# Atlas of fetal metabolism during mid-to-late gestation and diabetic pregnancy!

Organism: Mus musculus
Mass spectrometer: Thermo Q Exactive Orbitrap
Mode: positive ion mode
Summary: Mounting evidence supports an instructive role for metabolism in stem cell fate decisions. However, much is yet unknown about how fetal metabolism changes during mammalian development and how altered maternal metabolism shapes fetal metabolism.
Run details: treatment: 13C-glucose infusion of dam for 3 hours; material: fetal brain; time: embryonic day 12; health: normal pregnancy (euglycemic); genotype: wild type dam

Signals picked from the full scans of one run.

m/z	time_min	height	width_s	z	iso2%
176.091	3.01	1.2e5	50	-	-
191.163	3.01	9.6e4	171	-	-
140.034	3.01	5.5e4	28	-	-
148.132	3.01	5.1e4	34	-	-
308.205	3.01	3.3e4	16	-	-
211.143	3.01	3.0e4	35	-	-
236.167	3.06	1.4e5	47	-	-
309.324	3.06	7.4e4	50	-	-
170.080	3.06	6.5e4	50	-	-
282.320	3.06	6.3e4	13	-	-
232.113	3.06	5.3e4	28	-	-
232.141	3.06	4.5e4	41	-	-
219.133	3.06	4.0e4	40	-	-
208.190	3.06	3.3e4	102	-	-
388.194	3.06	2.5e4	31	-	-
240.101	3.11	1.6e5	44	1	-
283.102	3.11	1.1e5	38	-	-
282.401	3.11	1.1e5	25	-	-
286.102	3.11	6.3e4	41	-	-
168.101	3.11	5.2e4	31	-	-
497.341	3.11	4.5e4	22	-	-
206.080	3.11	4.3e4	41	-	-
391.282	3.11	3.6e4	204	-	-
274.164	3.11	3.1e4	72	-	-
173.091	3.11	2.2e4	109	-	-
212.083	3.16	5.9e4	16	-	-
101.071	3.16	4.0e4	201	-	-
219.017	3.16	3.3e4	41	-	-
282.148	3.22	1.0e5	25	-	-
312.129	3.22	4.6e4	38	-	-
432.236	3.22	3.8e4	97	-	-
325.247	3.22	2.6e4	19	-	-
178.107	3.22	2.5e4	38	-	-
154.060	3.22	2.5e4	38	-	-
305.123	3.22	2.1e4	51	-	-
258.073	3.27	7.6e4	41	-	-
220.029	3.27	5.0e4	32	-	-
313.174	3.27	4.8e4	276	-	-
151.061	3.27	4.7e4	38	-	-
217.081	3.27	3.9e4	79	-	-
256.117	3.27	3.0e4	51	-	-
229.190	3.27	2.7e4	19	-	-
74.060	3.27	2.4e4	188	-	-
256.164	3.32	1.1e5	130	1	-
220.108	3.32	6.0e4	47	-	-
113.034	3.32	3.8e4	44	-	-
135.030	3.32	2.9e4	38	-	-
191.048	3.32	2.7e4	32	-	-
256.058	3.32	2.6e4	73	-	-
228.158	3.32	1.8e4	16	-	-
128.953	3.32	1.6e4	38	-	-
220.152	3.37	7.5e4	32	-	-
281.294	3.37	7.1e4	54	-	-
220.106	3.37	6.8e4	44	-	-
453.185	3.37	6.3e4	38	-	-
479.189	3.37	6.0e4	41	-	-
461.208	3.37	4.7e4	32	-	-
464.204	3.37	4.5e4	78	-	-
413.335	3.37	3.9e4	19	-	-
221.114	3.37	3.0e4	41	-	-
276.144	3.37	2.4e4	19	-	-
604.342	3.37	2.3e4	28	-	-
390.221	3.37	2.2e4	44	-	-
332.184	3.37	1.9e4	74	-	-
167.106	3.37	1.7e4	35	-	-
434.036	3.37	1.7e4	64	-	-
184.096	3.42	6.3e4	50	-	-
324.090	3.42	3.8e4	44	-	-
271.113	3.42	2.7e4	38	-	-
199.168	3.42	2.4e4	96	-	-
273.119	3.42	2.2e4	35	-	-
220.103	3.42	2.1e4	41	-	-
202.106	3.48	1.6e5	57	-	-
171.076	3.48	4.9e4	51	-	-
235.116	3.48	3.0e4	118	-	-
165.085	3.48	2.6e4	44	-	-
245.112	3.48	2.2e4	35	-	-
269.100	3.48	2.0e4	35	-	-
182.102	3.48	1.7e4	32	-	-
258.107	3.53	2.3e5	35	1	-
323.179	3.53	1.3e5	47	1	-
182.055	3.53	7.3e4	38	-	-
212.104	3.53	6.4e4	35	-	-
246.113	3.53	5.8e4	44	-	-
165.113	3.53	3.5e4	131	-	-
127.015	3.53	1.4e4	16	-	-
114.055	3.58	1.5e5	16	-	-
220.082	3.58	7.1e4	50	-	-
212.012	3.58	6.5e4	72	-	-
154.989	3.58	4.0e4	32	-	-
314.090	3.58	3.0e4	41	-	-
277.183	3.58	2.3e4	64	-	-
178.052	3.58	2.0e4	29	-	-
189.148	3.58	1.6e4	64	-	-
346.159	3.58	1.2e4	29	-	-
90.055	3.64	7.0e4	45	-	-
139.050	3.64	5.6e4	48	-	-
220.155	3.64	5.1e4	16	-	-
242.112	3.64	4.8e4	35	-	-
190.014	3.64	3.8e4	32	-	-
135.075	3.64	3.1e4	38	-	-
200.091	3.64	2.9e4	67	-	-
276.125	3.64	2.8e4	51	-	-
205.118	3.64	1.8e4	29	-	-
446.068	3.64	1.7e4	32	-	-
296.088	3.64	1.6e4	38	-	-
261.126	3.64	1.6e4	16	-	-
246.144	3.64	1.5e4	29	-	-
264.158	3.64	1.2e4	32	-	-
146.081	3.69	2.0e5	48	1	7
160.096	3.69	1.4e5	117	1	-
168.032	3.69	1.2e5	32	-	-
142.086	3.69	8.8e4	54	-	-
192.086	3.69	6.6e4	45	-	-
137.058	3.69	4.8e4	32	-	-
276.194	3.69	4.1e4	235	-	-
234.981	3.69	3.4e4	29	-	-
186.075	3.69	2.9e4	45	-	-
185.058	3.69	2.6e4	35	-	-
355.170	3.69	2.4e4	13	-	-
347.148	3.69	2.4e4	29	-	-
126.022	3.69	2.0e4	22	-	-
169.085	3.69	1.7e4	29	-	-
222.052	3.69	1.4e4	16	-	-
110.071	3.69	1.2e4	26	-	-
258.169	3.74	1.6e5	19	-	-
276.179	3.74	1.5e5	89	-	-
215.138	3.74	1.4e5	19	-	-
342.200	3.74	4.1e4	102	-	-
128.070	3.74	3.4e4	115	-	-
211.995	3.74	3.0e4	41	-	-
401.100	3.74	2.3e4	32	-	-
423.082	3.74	2.0e4	35	-	-
417.331	3.74	1.3e4	13	-	-
246.096	3.74	1.2e4	19	-	-
210.133	3.80	6.1e4	38	-	-
333.175	3.80	3.4e4	26	-	-
329.003	3.80	3.0e4	115	-	-
213.051	3.80	2.9e4	32	-	-
395.336	3.80	2.6e4	19	-	-
180.086	3.80	1.8e4	35	-	-
99.055	3.80	1.6e4	61	-	-
198.042	3.80	1.6e4	22	-	-
141.065	3.85	9.4e4	42	-	-
212.058	3.85	8.0e4	58	-	-
192.068	3.85	6.8e4	19	-	-
271.273	3.85	6.3e4	32	-	-
505.231	3.85	5.7e4	51	-	-
115.063	3.85	4.9e4	32	-	-
212.176	3.85	4.4e4	55	-	-
115.086	3.85	3.8e4	19	-	-
136.048	3.85	3.7e4	32	-	-
114.098	3.85	2.9e4	22	-	-
114.062	3.85	2.9e4	29	-	-
208.063	3.85	2.7e4	38	-	-
87.092	3.85	2.4e4	13	-	-
225.133	3.85	1.3e4	48	-	-
180.032	3.90	1.1e5	32	-	-
325.152	3.90	8.5e4	32	-	-
237.086	3.90	6.9e4	22	-	-
385.195	3.90	5.2e4	32	-	-
152.056	3.90	2.7e4	38	-	-
253.092	3.90	2.5e4	32	-	-
138.054	3.90	2.1e4	55	-	-
401.245	3.90	2.1e4	87	-	-
156.065	3.90	1.8e4	45	-	-
238.179	3.90	1.7e4	48	-	-
300.119	3.90	1.6e4	29	-	-
184.057	3.90	1.4e4	16	-	-
215.163	3.90	1.2e4	32	-	-
228.231	3.96	1.4e5	45	1	-
166.028	3.96	1.4e5	16	-	-
166.061	3.96	1.4e5	35	-	-
166.093	3.96	1.2e5	19	-	-
166.142	3.96	1.1e5	22	-	-
212.104	3.96	8.5e4	42	-	-
331.163	3.96	8.5e4	19	-	-
152.037	3.96	7.1e4	35	-	-
447.356	3.96	6.4e4	22	1	-
166.095	3.96	6.3e4	22	-	-
181.052	3.96	4.5e4	32	-	-
228.267	3.96	3.1e4	48	-	-
114.033	3.96	3.0e4	39	-	-
166.067	3.96	2.9e4	26	-	-
114.069	3.96	2.7e4	49	-	-
353.205	3.96	2.3e4	38	-	-
380.189	3.96	2.1e4	68	-	-
355.091	3.96	1.9e4	16	-	-
120.085	3.96	1.7e4	16	-	-
212.069	3.96	1.6e4	22	-	-
117.066	3.96	1.5e4	51	-	-
171.099	3.96	1.4e4	26	-	-
361.137	3.96	1.4e4	29	-	-
241.153	4.01	2.1e5	157	1	-
404.216	4.01	1.1e5	26	1	11
212.130	4.01	1.0e5	22	-	-
332.168	4.01	9.4e4	22	-	-
167.083	4.01	9.4e4	19	-	-
210.049	4.01	7.9e4	29	-	-
103.054	4.01	7.2e4	22	-	-
188.067	4.01	6.6e4	22	-	-
149.059	4.01	6.4e4	26	-	-
118.065	4.01	5.2e4	22	-	-
114.079	4.01	4.5e4	32	-	-
190.086	4.01	4.4e4	22	-	-
413.121	4.01	3.7e4	48	-	-
336.190	4.01	3.5e4	19	-	-
131.049	4.01	3.4e4	26	-	-
326.144	4.01	3.1e4	29	-	-
149.080	4.01	2.9e4	32	-	-
207.112	4.01	2.9e4	19	-	-
126.066	4.01	2.7e4	65	-	-
472.179	4.01	2.7e4	13	-	-
91.054	4.01	2.2e4	19	-	-
77.038	4.01	2.1e4	13	-	-
244.062	4.01	2.1e4	22	-	-
236.112	4.01	2.0e4	80	-	-
506.233	4.01	2.0e4	41	-	-
262.192	4.01	2.0e4	35	-	-
437.167	4.01	1.9e4	26	-	-
196.079	4.01	1.9e4	90	-	-
158.138	4.01	1.7e4	25	-	-
178.035	4.01	1.5e4	45	-	-
332.143	4.01	1.3e4	16	-	-
330.201	4.01	1.2e4	19	-	-
405.198	4.01	1.2e4	29	-	-
298.113	4.06	2.0e5	39	1	-
166.063	4.06	1.7e5	26	-	-
166.080	4.06	1.3e5	26	-	-
166.030	4.06	1.1e5	26	1	-
212.085	4.06	1.0e5	55	-	-
324.127	4.06	3.5e4	29	-	-
352.122	4.06	2.7e4	42	-	-
158.096	4.06	2.4e4	68	-	-
270.153	4.06	2.3e4	29	-	-
294.153	4.06	2.1e4	38	-	-
278.186	4.06	2.1e4	45	-	-
421.135	4.06	1.9e4	16	-	-
248.063	4.06	1.5e4	22	-	-
166.107	4.12	1.0e5	35	-	-
174.075	4.12	6.3e4	55	-	-
150.075	4.12	5.6e4	32	-	-
227.138	4.12	4.7e4	49	-	-
166.056	4.12	3.9e4	26	-	-
573.171	4.12	3.8e4	32	-	-
166.114	4.12	3.8e4	22	-	-
212.108	4.12	3.6e4	32	-	-
166.101	4.12	3.5e4	16	-	-
330.058	4.12	3.4e4	32	-	-
212.116	4.12	3.2e4	33	-	-
239.101	4.12	3.0e4	26	-	-
193.133	4.12	2.4e4	81	-	-
212.077	4.12	2.3e4	68	-	-
185.091	4.12	1.8e4	55	-	-
251.053	4.12	1.5e4	19	-	-
189.072	4.17	1.9e5	26	-	-
158.081	4.17	9.9e4	118	-	-
265.138	4.17	9.4e4	39	-	-
159.062	4.17	7.2e4	20	-	-
252.124	4.17	6.6e4	23	-	-
164.037	4.17	5.2e4	36	-	-
101.060	4.17	4.2e4	20	-	-
139.097	4.17	3.6e4	16	-	-
302.158	4.17	3.1e4	23	-	-
212.135	4.17	2.8e4	48	-	-
329.082	4.17	2.7e4	36	-	-
446.216	4.17	2.6e4	13	-	-
269.073	4.17	1.9e4	16	-	-
478.144	4.17	1.7e4	13	-	-
251.127	4.17	1.7e4	13	-	-
257.083	4.17	1.7e4	16	-	-
129.065	4.17	1.4e4	58	-	-
302.123	4.22	2.2e5	20	1	-
119.070	4.22	1.4e5	23	-	-
258.080	4.22	8.9e4	26	-	-
298.165	4.22	5.3e4	20	-	-
281.139	4.22	4.7e4	20	-	-
212.014	4.22	4.4e4	52	-	-
601.331	4.22	3.5e4	42	-	-
254.139	4.22	3.4e4	20	-	-
178.085	4.22	2.0e4	30	-	-
487.219	4.22	1.7e4	42	-	-
247.091	4.22	1.5e4	20	-	-
212.083	4.28	1.0e5	77	-	-
178.060	4.28	8.2e4	30	-	-
231.107	4.28	3.9e4	30	-	-
144.081	4.28	2.9e4	26	-	-
250.103	4.28	2.7e4	23	-	-
212.126	4.33	1.2e5	49	-	-
200.127	4.33	5.9e4	58	-	-
132.113	4.33	5.7e4	23	-	-
138.042	4.33	5.6e4	33	-	-
137.026	4.33	4.5e4	23	-	-
132.090	4.33	4.2e4	30	-	-
132.079	4.33	4.1e4	17	-	-
168.068	4.33	3.6e4	210	-	-
350.142	4.33	3.4e4	36	-	-
212.074	4.33	3.3e4	39	-	-
267.132	4.33	3.1e4	39	-	-
255.133	4.33	2.3e4	26	-	-
137.038	4.33	2.0e4	13	-	-
132.086	4.39	1.9e5	20	-	-
132.097	4.39	1.3e5	36	-	-
200.236	4.39	1.0e5	39	-	-
212.061	4.39	1.0e5	80	-	-
268.174	4.39	8.2e4	17	-	-
298.184	4.39	8.0e4	20	-	-
205.118	4.39	7.2e4	42	-	-
129.102	4.39	6.4e4	20	-	-
212.111	4.39	5.7e4	23	-	-
148.096	4.39	5.7e4	43	-	-
144.120	4.39	4.6e4	17	-	-
307.149	4.39	3.9e4	30	-	-
412.232	4.39	3.0e4	20	-	-
212.052	4.39	2.7e4	52	-	-
194.047	4.39	2.4e4	30	-	-
372.147	4.39	2.2e4	23	-	-
201.122	4.39	1.8e4	42	-	-
154.072	4.39	1.8e4	20	-	-
217.067	4.44	1.8e5	36	-	-
204.197	4.44	1.7e5	17	-	-
204.042	4.44	1.7e5	39	-	-
186.086	4.44	7.6e4	30	-	-
198.086	4.44	7.4e4	30	-	-
136.075	4.44	5.1e4	30	-	-
307.092	4.44	4.3e4	26	-	-
176.065	4.44	3.8e4	26	-	-
137.028	4.44	2.9e4	26	-	-
255.217	4.44	2.7e4	20	-	-
113.054	4.44	2.7e4	17	-	-
387.084	4.44	2.7e4	23	-	-
100.076	4.44	2.4e4	42	-	-
364.134	4.44	2.1e4	20	-	-
365.205	4.44	2.1e4	83	-	-
141.113	4.44	2.0e4	49	-	-
145.098	4.44	1.9e4	17	-	-
231.073	4.50	1.9e5	29	-	-
132.107	4.50	1.8e5	42	-	-
192.064	4.50	1.6e5	26	-	-
204.105	4.50	1.1e5	36	-	-
132.112	4.50	9.5e4	16	-	-
175.001	4.50	8.2e4	30	-	-
206.117	4.50	8.2e4	23	-	-
420.178	4.50	7.8e4	23	-	-
413.371	4.50	7.4e4	26	1	-
345.128	4.50	6.7e4	23	-	-
222.106	4.50	6.1e4	30	-	-
197.112	4.50	5.6e4	16	-	-
350.190	4.50	4.5e4	23	-	-
165.085	4.50	4.2e4	20	-	-
173.128	4.50	4.0e4	64	-	-
175.998	4.50	3.3e4	29	-	-
295.065	4.50	2.6e4	26	-	-
180.101	4.50	2.3e4	100	-	-
206.089	4.50	2.1e4	23	-	-
184.059	4.50	1.9e4	27	-	-
204.141	4.55	1.9e5	20	1	62
200.175	4.55	1.6e5	20	-	-
342.309	4.55	1.4e5	29	-	-
133.099	4.55	1.1e5	36	-	-
241.078	4.55	8.7e4	29	-	-
190.082	4.55	7.1e4	29	-	-
535.240	4.55	6.1e4	36	-	-
102.090	4.55	3.7e4	20	-	-
256.095	4.55	3.6e4	33	-	-
144.121	4.55	3.3e4	17	-	-
161.091	4.55	3.3e4	81	-	-
210.078	4.55	3.0e4	36	-	-
204.135	4.61	1.7e5	32	-	-
370.231	4.61	1.6e5	36	1	-
204.100	4.61	1.6e5	20	-	-
130.049	4.61	1.5e5	51	1	-
102.066	4.61	1.0e5	26	-	-
204.137	4.61	1.0e5	32	-	-
187.107	4.61	9.7e4	36	-	-
145.049	4.61	9.6e4	32	-	-
126.077	4.61	7.9e4	29	-	-
132.095	4.61	6.6e4	36	-	-
100.111	4.61	4.4e4	46	-	-
205.134	4.61	4.4e4	20	-	-
319.053	4.61	2.9e4	13	-	-
162.112	4.61	2.7e4	20	-	-
409.066	4.61	2.6e4	26	-	-
85.028	4.66	2.0e5	32	-	-
132.142	4.66	1.2e5	35	-	-
514.309	4.66	5.8e4	26	-	-
261.120	4.66	5.1e4	146	-	-
100.111	4.66	5.0e4	26	-	-
133.107	4.66	4.7e4	26	-	-
413.139	4.66	3.2e4	26	-	-
132.117	4.72	1.9e5	26	-	-
211.068	4.72	1.2e5	22	-	-
204.162	4.72	1.1e5	36	-	-
204.097	4.72	8.4e4	29	-	-
202.118	4.72	5.4e4	13	-	-
102.091	4.72	4.9e4	36	-	-
203.890	4.72	4.8e4	19	-	-
292.148	4.72	4.2e4	29	-	-
122.069	4.72	4.0e4	13	-	-
343.313	4.72	3.0e4	16	-	-
